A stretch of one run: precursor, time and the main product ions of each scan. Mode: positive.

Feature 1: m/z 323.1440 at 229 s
{"peakList": [[175.040,2],[193.049,5],[261.148,2],[269.117,13],[287.128,100],[305.139,46]]}

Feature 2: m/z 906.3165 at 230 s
{"peakList": [[112.075,3],[164.106,5],[267.134,5],[269.146,4],[277.061,4],[278.069,3],[279.079,4],[293.056,4],[295.073,4],[323.072,3],[435.116,4],[594.197,3],[604.178,8],[622.192,17],[640.201,5],[734.242,7],[888.316,14],[906.330,100]]}

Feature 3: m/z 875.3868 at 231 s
{"peakList": [[136.037,2],[307.126,39],[419.177,7],[464.200,2],[479.211,4],[563.232,2],[573.244,2],[591.264,100],[592.267,5],[703.312,2],[858.394,3]]}

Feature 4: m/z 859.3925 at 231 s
{"peakList": [[158.078,2],[175.118,2],[291.131,13],[307.126,28],[308.135,2],[403.183,4],[420.172,4],[479.213,3],[513.266,2],[557.240,3],[574.262,3],[575.267,45],[576.268,2],[591.262,21],[592.271,2],[687.317,2],[842.404,2],[859.405,100]]}

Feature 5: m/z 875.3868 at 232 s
{"peakList": [[180.061,2],[307.126,32],[419.177,6],[464.197,2],[479.210,4],[573.249,2],[591.263,100],[592.263,4],[703.312,2],[858.392,3]]}

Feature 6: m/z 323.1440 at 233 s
{"peakList": [[95.085,2],[193.049,5],[261.147,3],[269.117,13],[287.128,100],[305.139,47]]}

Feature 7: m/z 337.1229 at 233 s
{"peakList": [[189.018,2],[255.103,2],[273.112,4],[283.095,6],[301.107,37],[319.118,100]]}

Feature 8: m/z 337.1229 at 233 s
{"peakList": [[175.039,6],[187.038,2],[187.112,2],[189.018,17],[189.054,3],[199.040,3],[203.033,4],[217.048,4],[229.049,3],[255.101,26],[257.116,5],[265.086,3],[273.112,16],[283.096,35],[301.107,100],[319.117,34],[337.126,3]]}

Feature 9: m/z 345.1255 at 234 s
{"peakList": [[87.097,2],[99.078,2],[199.147,2],[283.130,4],[299.144,2],[309.108,13],[327.120,100],[328.124,4],[345.129,20]]}

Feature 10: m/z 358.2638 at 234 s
{"peakList": [[44.049,3],[86.096,47],[132.102,25],[199.181,98],[213.159,2],[227.176,100],[245.187,12],[298.212,3],[315.105,3],[341.100,20]]}

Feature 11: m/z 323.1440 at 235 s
{"peakList": [[95.086,2],[175.039,4],[193.049,5],[207.065,3],[259.134,4],[269.116,13],[287.128,100],[305.139,67]]}

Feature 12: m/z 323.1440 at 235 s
{"peakList": [[95.085,4],[109.101,3],[175.039,13],[187.039,3],[189.055,5],[193.049,3],[199.039,3],[201.054,2],[203.034,5],[203.069,3],[217.050,4],[259.132,6],[269.117,20],[287.128,100],[305.138,6],[323.148,2]]}

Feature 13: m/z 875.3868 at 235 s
{"peakList": [[136.035,4],[263.132,2],[279.092,3],[307.126,40],[308.129,3],[403.183,2],[419.175,11],[464.202,2],[479.210,6],[563.231,2],[573.246,3],[574.256,3],[591.262,100],[592.266,5],[703.316,3],[748.335,4],[858.397,3]]}

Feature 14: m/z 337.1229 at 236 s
{"peakList": [[189.018,3],[217.052,2],[255.101,4],[273.113,4],[283.096,5],[301.107,29],[319.117,100]]}

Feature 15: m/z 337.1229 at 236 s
{"peakList": [[81.070,2],[109.064,2],[175.039,7],[189.018,16],[189.054,5],[199.040,4],[203.035,4],[205.048,3],[217.050,6],[227.105,3],[229.048,3],[255.101,29],[257.116,4],[265.088,5],[273.112,19],[283.095,38],[301.107,100],[319.116,40]]}

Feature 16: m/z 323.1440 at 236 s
{"peakList": [[95.085,3],[175.040,5],[193.049,8],[259.132,5],[269.117,12],[287.128,100],[305.139,71]]}

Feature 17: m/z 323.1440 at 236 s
{"peakList": [[95.086,4],[109.101,2],[175.039,15],[187.039,3],[189.055,6],[193.049,3],[203.034,4],[203.070,2],[217.050,2],[259.133,6],[269.118,17],[287.128,100],[305.138,5]]}

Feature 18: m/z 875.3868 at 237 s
{"peakList": [[180.062,2],[219.110,3],[279.095,2],[307.126,52],[419.179,9],[479.212,3],[495.204,2],[563.232,3],[573.252,4],[574.256,3],[591.263,100],[592.265,6],[703.312,2],[779.344,2],[858.393,5]]}

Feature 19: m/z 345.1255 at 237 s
{"peakList": [[86.096,4],[118.086,4],[132.102,3],[157.133,3],[158.132,2],[160.135,6],[161.138,2],[171.112,2],[283.130,5],[309.109,11],[327.120,100],[328.126,4]]}

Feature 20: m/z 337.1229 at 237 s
{"peakList": [[189.017,3],[257.120,2],[273.112,5],[283.096,7],[301.107,32],[319.117,100],[320.122,3]]}

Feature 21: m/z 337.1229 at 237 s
{"peakList": [[127.078,3],[159.118,5],[175.039,8],[187.037,5],[189.018,15],[193.049,3],[199.039,3],[203.034,5],[205.049,4],[217.047,10],[255.101,27],[257.120,5],[273.112,20],[283.096,40],[301.107,100],[302.105,5],[319.117,33],[337.123,3]]}

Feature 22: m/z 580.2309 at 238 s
{"peakList": [[213.101,21],[228.075,3],[440.171,100],[441.176,3],[458.182,5],[562.229,21]]}

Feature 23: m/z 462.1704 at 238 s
{"peakList": [[199.086,20],[228.077,3],[246.086,17],[426.158,9],[444.167,100],[445.174,2],[462.174,3]]}

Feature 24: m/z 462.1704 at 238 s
{"peakList": [[120.046,3],[171.092,12],[199.086,100],[215.082,2],[216.080,2],[228.076,17],[228.112,2],[240.075,2],[246.087,21],[256.109,3],[426.154,7],[444.166,11]]}

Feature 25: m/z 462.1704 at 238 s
{"peakList": [[77.039,3],[144.080,3],[154.067,3],[169.078,5],[171.091,100],[172.095,3],[173.070,2],[183.090,5],[199.086,31],[201.064,6],[211.086,2],[228.076,19],[228.112,3],[240.074,3]]}

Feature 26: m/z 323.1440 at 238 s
{"peakList": [[175.039,3],[193.049,3],[205.049,1],[207.064,1],[259.133,2],[269.117,7],[287.128,46],[305.138,39],[323.149,100]]}

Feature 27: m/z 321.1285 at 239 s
{"peakList": [[43.018,4],[97.064,3],[175.038,7],[187.039,3],[189.055,4],[191.069,2],[215.070,2],[227.070,7],[243.102,5],[257.116,4],[261.113,2],[267.101,5],[275.127,14],[285.112,17],[303.123,100],[321.132,2]]}

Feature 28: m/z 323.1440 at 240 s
{"peakList": [[95.085,3],[175.039,3],[193.049,5],[207.066,2],[259.131,4],[261.147,2],[269.116,13],[287.127,100],[305.138,63]]}

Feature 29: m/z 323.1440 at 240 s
{"peakList": [[95.085,3],[109.101,3],[175.039,15],[187.039,4],[189.053,4],[191.034,2],[193.050,3],[203.034,4],[217.050,4],[227.069,2],[259.133,6],[269.117,18],[287.128,100],[305.138,6]]}

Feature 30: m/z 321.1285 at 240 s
{"peakList": [[43.018,2],[93.069,4],[175.038,6],[187.037,2],[189.054,3],[191.071,4],[227.070,5],[243.101,5],[257.116,6],[267.099,2],[275.128,15],[285.112,21],[303.122,100]]}

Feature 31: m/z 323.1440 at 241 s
{"peakList": [[175.040,2],[193.049,4],[259.131,3],[269.117,7],[287.128,52],[305.138,34],[323.149,100]]}

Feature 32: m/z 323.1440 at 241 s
{"peakList": [[95.085,4],[109.100,4],[175.039,15],[187.039,3],[189.055,8],[193.050,3],[199.039,3],[203.034,4],[217.049,4],[227.070,3],[259.132,7],[269.117,19],[287.128,100],[305.138,5],[323.147,2]]}

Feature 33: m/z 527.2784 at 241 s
{"peakList": [[72.081,6],[136.076,71],[150.092,4],[166.086,7],[171.148,29],[199.144,31],[206.078,2],[235.145,3],[263.140,5],[283.144,3],[312.125,5],[317.184,6],[329.149,100],[330.149,3],[362.206,8],[428.216,3],[500.130,2]]}

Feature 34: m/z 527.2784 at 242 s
{"peakList": [[72.080,58],[107.049,2],[120.081,4],[136.076,100],[137.080,3],[150.091,3],[166.088,3],[171.149,11],[199.144,2],[206.083,3]]}

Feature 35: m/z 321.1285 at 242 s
{"peakList": [[43.018,5],[79.054,3],[93.070,3],[111.080,2],[133.064,2],[175.040,12],[187.037,2],[189.055,3],[203.071,2],[217.052,2],[225.053,3],[227.068,4],[243.102,4],[257.118,4],[267.102,7],[275.126,9],[285.111,18],[303.122,100]]}

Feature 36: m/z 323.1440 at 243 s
{"peakList": [[95.085,1],[175.037,3],[193.050,3],[207.066,1],[259.134,2],[261.147,1],[269.116,8],[287.127,54],[305.138,40],[323.148,100]]}

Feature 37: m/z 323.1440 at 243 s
{"peakList": [[67.054,3],[81.069,2],[95.085,5],[107.049,2],[109.101,3],[175.039,14],[187.038,4],[189.055,9],[193.050,3],[201.054,2],[203.034,4],[217.049,5],[227.069,2],[259.132,6],[269.117,16],[287.128,100],[288.129,3],[305.137,7]]}

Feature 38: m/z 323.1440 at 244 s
{"peakList": [[95.085,3],[175.039,3],[189.055,1],[193.049,5],[205.048,1],[259.131,4],[269.117,8],[277.146,1],[287.127,59],[288.131,2],[305.104,2],[305.138,37],[323.149,100]]}

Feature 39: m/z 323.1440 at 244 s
{"peakList": [[95.085,5],[107.049,2],[175.039,12],[187.038,3],[189.055,7],[191.034,2],[193.048,2],[199.039,2],[201.054,3],[203.034,5],[203.069,2],[215.070,2],[217.050,3],[227.070,2],[259.130,5],[269.117,16],[287.127,100],[305.138,6]]}

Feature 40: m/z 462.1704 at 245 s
{"peakList": [[171.091,3],[187.086,4],[199.087,97],[200.090,2],[228.076,31],[240.075,2],[246.086,4],[426.156,100],[427.156,4],[444.166,35],[462.177,4]]}

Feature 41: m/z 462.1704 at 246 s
{"peakList": [[171.091,2],[187.087,2],[199.087,85],[228.077,27],[426.157,100],[427.158,3],[444.167,27],[462.176,2]]}

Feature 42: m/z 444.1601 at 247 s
{"peakList": [[171.092,4],[187.088,3],[199.087,100],[228.076,38],[426.156,88],[427.158,3],[444.166,22]]}

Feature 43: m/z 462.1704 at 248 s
{"peakList": [[171.091,2],[187.086,2],[199.087,88],[228.077,28],[426.157,100],[427.159,2],[444.167,26]]}

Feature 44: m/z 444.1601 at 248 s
{"peakList": [[171.090,4],[187.085,2],[199.087,100],[228.076,32],[240.077,2],[426.156,87],[427.157,3],[444.166,28]]}

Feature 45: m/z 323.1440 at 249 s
{"peakList": [[95.087,2],[137.057,2],[175.035,3],[193.051,5],[199.037,2],[207.063,3],[259.130,2],[261.149,2],[269.117,10],[287.128,71],[305.107,2],[305.138,52],[323.148,100]]}

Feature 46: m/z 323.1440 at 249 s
{"peakList": [[67.053,2],[79.055,2],[95.085,5],[109.100,4],[121.066,3],[175.038,10],[187.040,3],[189.055,5],[193.049,4],[201.054,3],[203.034,3],[217.050,5],[259.132,4],[269.116,17],[287.127,100],[305.101,2],[305.139,4],[323.147,3]]}

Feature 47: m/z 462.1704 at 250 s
{"peakList": [[171.091,2],[187.087,2],[199.087,84],[228.077,29],[426.157,100],[427.159,3],[444.166,27]]}

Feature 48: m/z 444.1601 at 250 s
{"peakList": [[171.091,5],[187.084,2],[199.086,100],[228.077,23],[426.155,77],[427.158,2]]}

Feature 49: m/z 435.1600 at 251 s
{"peakList": [[147.054,5],[186.224,5],[205.059,3],[213.103,3],[227.118,4],[243.113,7],[271.108,100],[272.108,2],[332.101,9],[355.155,4],[394.087,3],[399.144,2],[417.155,59],[435.166,11]]}

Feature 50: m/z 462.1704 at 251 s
{"peakList": [[171.091,2],[199.087,87],[228.076,31],[426.157,100],[444.166,24],[462.177,3]]}

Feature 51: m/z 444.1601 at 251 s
{"peakList": [[171.094,5],[187.086,6],[199.086,100],[200.089,4],[228.078,29],[246.086,3],[357.117,2],[426.155,81],[427.158,2],[444.166,23]]}

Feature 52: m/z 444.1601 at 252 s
{"peakList": [[144.080,5],[154.062,7],[169.074,3],[171.092,100],[199.086,25],[200.081,3],[228.077,12],[240.077,4]]}

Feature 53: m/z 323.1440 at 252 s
{"peakList": [[95.086,3],[99.079,3],[175.040,8],[193.051,5],[207.062,4],[217.048,4],[259.132,4],[261.148,6],[269.117,22],[287.127,100],[305.138,55]]}

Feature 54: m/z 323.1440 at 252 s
{"peakList": [[55.055,3],[81.070,3],[95.085,7],[109.101,3],[175.039,12],[187.037,2],[189.055,5],[193.049,3],[201.054,2],[203.068,3],[207.063,2],[217.048,3],[227.069,4],[259.135,4],[269.117,15],[287.128,100],[305.138,4]]}

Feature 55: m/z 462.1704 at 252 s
{"peakList": [[171.090,2],[187.087,3],[199.087,86],[228.076,28],[240.076,2],[426.156,100],[427.157,3],[444.166,29],[462.177,3]]}

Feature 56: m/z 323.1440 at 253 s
{"peakList": [[81.070,3],[95.086,5],[109.100,3],[175.039,17],[187.037,3],[189.017,2],[189.054,6],[191.032,2],[193.050,4],[201.051,3],[203.070,4],[217.050,6],[227.072,4],[259.131,5],[269.116,17],[287.127,100],[305.140,4]]}

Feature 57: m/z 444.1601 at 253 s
{"peakList": [[77.038,2],[136.075,2],[158.092,3],[171.089,4],[187.083,7],[199.049,2],[199.087,70],[200.089,3],[228.077,23],[260.104,3],[426.157,100],[426.472,2],[427.159,3],[444.165,49]]}

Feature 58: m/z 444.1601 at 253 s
{"peakList": [[44.050,3],[117.071,3],[120.079,3],[144.079,10],[154.065,9],[155.081,2],[169.075,3],[171.054,4],[171.092,100],[172.095,5],[185.107,14],[199.087,18],[213.103,3],[214.053,2],[214.098,2],[228.076,8]]}

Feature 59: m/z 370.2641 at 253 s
{"peakList": [[43.018,3],[70.064,21],[72.079,3],[110.070,3],[160.075,2],[160.131,12],[169.133,39],[174.149,26],[183.148,19],[197.128,83],[211.144,32],[234.114,3],[273.217,12],[289.104,3],[307.116,6],[310.213,6],[334.119,3],[370.268,100]]}

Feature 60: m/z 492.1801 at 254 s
{"peakList": [[185.070,3],[201.102,3],[213.101,12],[226.823,3],[228.075,13],[229.095,18],[244.068,8],[262.081,3],[349.038,3],[359.216,3],[401.179,3],[438.157,4],[445.056,7],[456.164,100],[456.448,3],[474.176,73],[482.662,6],[490.265,3]]}

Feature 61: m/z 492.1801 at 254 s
{"peakList": [[163.075,4],[185.066,6],[185.106,7],[199.087,9],[201.102,6],[213.102,98],[226.107,6],[228.075,14],[229.062,5],[229.096,100],[240.075,5],[244.072,20],[261.091,5],[346.043,8],[371.117,5],[400.175,5],[438.156,8],[456.165,45]]}

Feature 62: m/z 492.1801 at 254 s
{"peakList": [[70.065,5],[108.052,5],[136.075,7],[156.081,7],[183.091,24],[185.071,20],[185.107,100],[187.060,9],[199.085,66],[201.103,21],[213.101,51],[215.892,6],[226.059,10],[228.079,16],[229.097,14],[239.076,7],[245.071,7],[256.068,8]]}

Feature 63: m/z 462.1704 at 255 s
{"peakList": [[171.090,3],[187.085,3],[199.086,88],[213.102,7],[228.076,26],[426.156,100],[427.158,4],[444.166,53],[445.169,2],[462.176,6]]}

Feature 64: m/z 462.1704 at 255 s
{"peakList": [[171.091,7],[199.086,100],[213.102,21],[228.076,18],[240.077,2],[426.155,8]]}

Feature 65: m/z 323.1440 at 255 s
{"peakList": [[86.096,1],[164.110,1],[175.038,3],[193.048,2],[205.047,1],[207.062,2],[261.150,2],[269.115,4],[287.127,61],[305.138,31],[323.148,100]]}

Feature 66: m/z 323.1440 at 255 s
{"peakList": [[81.070,4],[95.085,3],[107.049,2],[175.039,13],[187.037,9],[189.054,5],[199.039,3],[203.035,4],[205.049,3],[215.070,4],[217.051,2],[227.069,4],[259.133,6],[269.117,23],[287.128,100],[305.139,4]]}

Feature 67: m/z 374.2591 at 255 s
{"peakList": [[86.096,4],[132.102,12],[173.128,22],[174.149,100],[201.123,20],[261.181,4],[287.236,4],[314.203,2]]}

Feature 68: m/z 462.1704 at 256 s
{"peakList": [[171.091,6],[187.088,4],[199.087,100],[200.092,2],[213.102,5],[228.076,28],[240.077,2],[426.156,91],[427.157,5],[444.167,58],[462.176,9]]}

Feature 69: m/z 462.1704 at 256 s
{"peakList": [[171.092,7],[199.087,100],[213.102,17],[228.077,19],[426.155,9],[444.166,3]]}

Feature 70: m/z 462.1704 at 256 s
{"peakList": [[144.081,5],[154.063,3],[171.053,3],[171.092,100],[172.095,2],[185.108,16],[199.087,30],[200.082,3],[213.102,6],[228.077,10],[240.077,4]]}

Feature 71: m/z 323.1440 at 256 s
{"peakList": [[95.087,3],[175.039,2],[189.055,2],[193.049,2],[203.072,2],[205.048,3],[207.066,1],[231.065,1],[259.136,3],[269.117,17],[287.127,59],[305.139,26],[306.142,2],[323.149,100]]}

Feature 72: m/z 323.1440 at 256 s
{"peakList": [[55.053,4],[81.070,2],[95.084,2],[109.101,3],[163.075,3],[173.131,4],[175.039,12],[189.055,6],[193.049,3],[215.070,2],[227.071,2],[259.132,6],[269.117,21],[287.127,100],[288.125,2],[305.139,7]]}

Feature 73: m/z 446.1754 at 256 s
{"peakList": [[199.085,25],[230.091,20],[410.153,2],[428.171,100],[429.172,3]]}

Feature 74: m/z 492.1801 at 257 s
{"peakList": [[199.089,2],[228.077,7],[229.097,77],[456.166,100],[457.171,4],[474.177,47]]}

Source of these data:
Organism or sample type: Penicillium atrosanguineum
Mass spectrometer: 6545 Q-TOF LC/MS
Preparation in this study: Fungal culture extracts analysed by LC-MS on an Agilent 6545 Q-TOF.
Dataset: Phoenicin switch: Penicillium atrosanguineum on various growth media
